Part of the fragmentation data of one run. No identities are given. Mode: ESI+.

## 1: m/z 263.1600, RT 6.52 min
125.0735 134
132.1691 48
141.1698 59
147.0857 22
149.1109 215
170.0971 594
170.9067 53
175.1357 21
187.1676 47
189.2160 64
203.2398 93
207.1035 49
217.2299 92
219.2233 33
221.2679 45
235.2198 74
245.2625 999
246.2057 143

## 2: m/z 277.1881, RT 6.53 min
113.1408 171
127.1283 141
135.1642 153
139.1771 200
149.1959 861
151.1310 308
153.1830 147
155.2043 437
163.2004 158
165.1659 270
175.2040 143
179.2106 262
189.1795 271
191.2470 120
201.2581 288
205.2624 575
207.2411 610
217.2648 999
218.1263 147
220.1167 171
221.2311 396
231.2838 631
231.9013 141
235.2595 601
241.2194 602
245.2751 625
247.3118 172
258.1927 336

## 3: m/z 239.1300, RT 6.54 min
123.1219 80
125.1403 29
129.1595 23
139.1528 35
163.1884 182
165.1480 91
167.2131 26
179.1731 51
193.2441 41
197.2366 33
203.1791 136
220.2684 152
221.2444 999
222.1747 60

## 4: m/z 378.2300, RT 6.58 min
102.1278 29
140.1434 20
277.1548 51
286.1541 22
292.2021 414
304.2018 35
332.2333 72
360.2282 999

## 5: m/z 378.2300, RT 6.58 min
292.3219 999
292.9980 113
304.3704 65
332.3260 23
360.3654 845
361.3348 52

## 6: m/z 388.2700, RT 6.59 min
109.1315 33
111.1070 53
123.1406 69
137.0858 72
139.0394 33
157.1426 39
167.1255 72
169.1912 33
225.2433 80
247.2680 34
258.2613 60
265.2945 39
269.2804 40
285.1689 71
286.2732 122
291.2861 69
304.3573 100
307.3329 70
309.2780 342
325.2769 999
328.4066 36
342.3664 194
343.3246 430
344.3989 35
352.3868 36
353.3713 61
370.3650 718
371.3531 317

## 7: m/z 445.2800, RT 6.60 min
138.1334 88
139.1597 68
195.2318 89
197.1243 122
239.2161 181
253.2350 127
255.2140 281
269.2321 126
295.3289 126
296.3576 78
297.2660 94
311.3546 66
313.3230 160
329.2683 387
353.3138 70
357.4026 129
369.4206 76
371.3851 184
382.3544 288
385.4366 202
387.3335 218
388.4247 92
400.3289 261
413.3489 384
415.3060 143
427.3752 596
428.3966 201
429.1927 999

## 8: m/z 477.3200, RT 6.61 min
271.3030 78
292.3359 84
344.2542 81
347.4079 70
362.4026 93
364.4457 263
365.4323 999
366.0857 111
372.4344 113
378.4407 618
383.4549 77
390.4257 91
400.4864 100
401.3980 207
413.3882 342
414.4627 166
417.4451 203
419.4647 519
431.4206 88
432.4923 357
441.5401 124
442.4671 228
443.4442 104
445.5342 666
447.4568 466
458.5558 333
459.5220 882
460.5230 311

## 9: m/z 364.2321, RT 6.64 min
140.1437 30
224.1870 26
280.1656 35
292.2016 121
346.2486 999

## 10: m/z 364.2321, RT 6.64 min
140.1411 73
141.1222 27
172.1775 26
209.9640 33
225.1778 81
276.2798 36
277.3434 240
280.2990 210
281.3278 60
292.3647 999
293.1189 79
300.3487 29
311.0345 27
319.3360 616
320.2747 74
327.3910 31
329.4037 129
332.3057 67
333.2399 27
344.6740 28
349.3798 45

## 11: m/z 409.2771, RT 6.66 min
281.3419 23
335.3820 21
349.3951 25
360.4092 34
361.4373 38
362.4366 24
363.4348 37
364.4168 174
390.4344 44
392.4719 999

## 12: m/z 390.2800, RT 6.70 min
123.1094 126
125.1040 71
151.1614 116
157.1992 51
167.0435 32
169.1628 598
170.0896 54
177.1011 52
197.0778 30
211.2002 33
233.2944 28
277.2915 118
288.2334 44
289.3075 33
291.3321 42
309.3120 94
318.3141 42
326.6962 36
327.4012 281
330.3789 40
332.0997 28
334.3871 44
345.2158 252
355.3018 95
360.4260 59
371.3856 41
372.3880 999
373.4019 275

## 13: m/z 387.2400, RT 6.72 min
105.0699 999
119.0494 25
271.1512 21
327.1780 22
387.2411 252

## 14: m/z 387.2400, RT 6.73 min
105.1332 999
109.1379 70
119.1033 46
127.0992 200
145.0418 57
197.1915 109
233.1512 87
239.2857 92
245.1856 44
253.2422 44
255.0205 71
263.1873 195
271.2585 118
281.1896 508
299.3649 109
303.2916 50
313.3467 96
327.3836 164
328.3542 65
329.3668 130
331.2259 62
340.7464 54
341.3678 193
342.3275 272
351.4097 45
352.3241 72
369.3779 718
370.3532 483

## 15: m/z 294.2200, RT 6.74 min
93.0928 114
102.8729 129
115.0756 164
123.0806 415
136.0773 138
137.0828 200
149.0600 175
150.0629 222
150.1406 130
151.1113 150
164.1069 327
177.1264 115
193.0959 197
209.1278 389
210.1319 999
222.1963 184
235.8230 115
258.1853 222
262.2293 174
275.9380 135
276.1597 172
276.1958 743
284.1751 111

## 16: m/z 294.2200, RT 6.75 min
124.1362 37
137.9239 22
140.0440 20
141.1731 21
151.0240 50
162.1570 51
164.2138 34
180.2220 48
193.2011 64
209.1648 42
210.2390 221
230.2403 25
235.2318 84
247.1593 23
251.2632 25
259.3177 21
266.3333 35
276.3305 999
278.1630 34

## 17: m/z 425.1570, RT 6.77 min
123.1312 27
251.2996 39
253.3167 30
267.3352 24
279.3157 20
293.2733 50
295.3203 34
309.3703 50
326.3316 220
327.3546 23
337.4034 30
351.3792 53
352.4241 25
365.3784 120
366.4283 60
367.4438 61
378.7290 29
379.4503 90
380.3975 109
381.3474 24
390.3763 213
392.4198 35
406.4190 103
407.4745 313
408.4391 999

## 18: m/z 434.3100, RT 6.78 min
123.1217 35
125.1467 35
139.1702 28
155.0556 22
292.2376 21
333.2955 999
334.2253 25
353.4316 27
371.3894 86
374.2680 32
376.3539 51
387.4346 27
388.4120 50
389.3425 591
399.3596 41
402.3817 29
416.4022 249
417.3557 100

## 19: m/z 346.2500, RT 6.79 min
99.1370 43
111.0951 33
123.1516 52
137.1703 33
141.0803 34
169.1651 70
183.1432 49
195.2183 44
216.2402 60
244.2538 50
245.2304 36
247.2840 41
255.1933 69
258.3186 58
262.3200 47
263.2391 70
265.2408 92
283.3515 188
286.3138 42
288.3130 61
290.2825 33
295.3191 59
300.3298 49
301.3021 231
311.3252 129
314.3174 100
329.2999 999
331.3147 46

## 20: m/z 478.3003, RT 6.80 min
273.3072 27
277.3038 141
292.2692 103
293.3203 37
349.3981 21
364.4317 61
366.4203 57
367.4228 26
378.4081 39
385.4458 25
391.3393 57
392.3983 496
402.4174 31
403.4127 104
405.4254 24
406.4102 20
416.3511 236
419.4981 86
420.5038 23
421.3889 219
433.4146 56
434.4299 231
443.4376 43
444.4322 100
447.4083 73
461.4785 294
462.4610 999
463.0909 65

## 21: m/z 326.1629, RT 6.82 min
150.1515 42
172.2014 73
180.2228 77
224.1009 60
227.9215 45
235.2347 53
237.2394 38
242.2100 64
243.1814 953
243.9241 44
252.2816 92
262.2685 52
293.9860 74
296.9863 38
307.3723 59
308.3858 999
309.3265 196

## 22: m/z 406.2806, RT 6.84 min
99.1377 56
113.1315 37
123.1593 66
127.1370 25
139.1652 26
251.1988 27
276.3066 61
292.3471 69
304.2708 674
305.2380 67
322.2367 30
325.3857 45
332.3809 36
343.3571 157
345.3816 30
348.3836 33
360.2565 803
361.2627 999
370.3788 189
371.3105 33
374.4240 24
376.3418 51
377.8175 34
378.4592 798
379.2208 29
387.4562 116
388.3756 645
389.2903 268

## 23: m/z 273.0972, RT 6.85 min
171.0630 20
187.2308 33
203.2101 143
213.1783 999
213.9619 79
217.0923 37
238.2367 20
255.3160 440
256.2554 74

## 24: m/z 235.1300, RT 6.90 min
113.0816 999
135.1061 59
139.1491 25
149.1440 23
151.1976 23
177.2216 117
179.1558 47
189.2229 124
191.2222 27
207.2452 66
216.2704 43
217.2491 789

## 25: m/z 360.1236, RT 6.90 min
102.0913 8
192.9929 26
193.0964 22
240.0900 13
258.1594 11
259.0402 9
259.1434 34
276.0662 399
276.1704 85
277.0503 198
277.1545 97
286.0508 67
286.1546 85
304.2023 9
318.2172 49
324.1458 9
342.1138 19
342.2174 197
360.1238 999

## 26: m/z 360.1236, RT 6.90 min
123.1606 29
183.0796 21
276.2432 60
277.1611 233
286.2634 78
297.3213 148
298.2184 25
299.3542 22
300.3478 29
315.3777 107
324.3372 32
325.3592 62
342.3554 999
343.3322 196

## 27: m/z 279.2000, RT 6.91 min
149.0598 29
164.1069 32
232.0731 28
247.0958 31
249.1124 28
261.1486 52
261.1840 43
279.1963 999

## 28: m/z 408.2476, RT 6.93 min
292.3276 999
292.9737 115
308.3705 77
360.3919 119
361.4042 64
362.3398 144
363.3355 107
390.3981 78
391.3815 21

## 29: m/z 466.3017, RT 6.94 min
123.1375 47
137.1147 35
155.0557 23
157.0635 30
215.2094 30
334.2628 22
351.3873 29
352.3113 32
353.3524 64
378.3975 49
379.4343 65
385.2839 84
387.3990 36
392.4349 87
403.4282 160
405.3829 26
406.3998 50
407.4077 35
408.3893 270
410.2909 23
419.4272 193
420.3839 103
421.3604 140
431.3750 30
434.3896 40
447.5159 41
448.4148 465
449.2667 999

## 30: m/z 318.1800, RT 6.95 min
111.0948 43
113.0307 82
124.8343 33
152.1762 30
153.1857 26
161.1566 39
168.1003 37
169.2027 235
171.0983 999
188.2202 75
204.2002 37
206.1985 37
218.0230 31
227.2793 48
232.1023 28
235.1523 45
237.2418 601
243.2563 103
244.1692 25
253.3069 44
255.2843 329
258.9996 27
260.2640 27
262.1882 64
283.3177 89
286.2140 63
294.3326 51
301.2837 492

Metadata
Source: Homo sapiens
Mass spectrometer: LTQ Orbitrap Velos
Method: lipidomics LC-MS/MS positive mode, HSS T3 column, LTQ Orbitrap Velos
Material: primary human airway epithelial cells
Time: 24 h
Treatment: icMERS-CoV infection
Study: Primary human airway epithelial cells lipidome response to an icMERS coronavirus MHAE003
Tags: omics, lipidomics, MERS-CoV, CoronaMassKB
